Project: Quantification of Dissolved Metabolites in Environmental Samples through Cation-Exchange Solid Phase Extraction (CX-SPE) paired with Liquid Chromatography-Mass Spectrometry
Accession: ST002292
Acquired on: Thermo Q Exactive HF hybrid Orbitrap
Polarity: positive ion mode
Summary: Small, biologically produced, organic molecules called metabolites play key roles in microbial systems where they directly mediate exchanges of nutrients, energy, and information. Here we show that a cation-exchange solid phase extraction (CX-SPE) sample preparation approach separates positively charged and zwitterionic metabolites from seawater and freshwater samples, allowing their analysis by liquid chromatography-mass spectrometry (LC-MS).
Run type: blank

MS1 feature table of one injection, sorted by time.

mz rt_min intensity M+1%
87.081 0.04 1.6e5 -
85.029 0.04 1.4e5 -
83.049 0.04 8.8e4 -
81.034 0.04 6.5e4 -
169.086 0.06 2.3e4 -
96.045 0.07 1.7e5 -
108.045 0.07 1.7e5 -
128.107 0.07 1.5e5 -
139.074 0.09 1.1e5 -
70.041 0.11 1.2e5 -
396.395 0.14 1.7e5 23
533.351 0.14 6.4e4 -
199.049 0.14 5.5e4 -
532.440 0.14 4.4e4 -
194.997 0.14 4.0e4 -
352.260 0.14 3.9e4 -
136.994 0.14 3.9e4 -
394.234 0.16 9.6e4 -
179.035 0.16 5.9e4 -
302.223 0.16 5.6e4 -
445.384 0.16 4.7e4 -
398.126 0.16 4.3e4 -
249.124 0.16 3.7e4 -
256.264 0.16 3.1e4 -
162.009 0.17 1.2e5 -
252.138 0.17 5.0e4 -
178.058 0.17 4.8e4 -
336.326 0.17 4.4e4 -
371.229 0.17 4.1e4 -
190.108 0.17 3.4e4 -
258.156 0.17 3.4e4 -
325.225 0.17 2.7e4 -
373.995 0.17 2.6e4 -
297.192 0.17 2.4e4 -
390.239 0.17 2.3e4 -
298.176 0.19 4.0e4 -
432.388 0.19 2.4e4 -
177.114 0.19 2.3e4 -
164.007 0.21 5.6e4 -
149.014 0.21 4.7e4 -
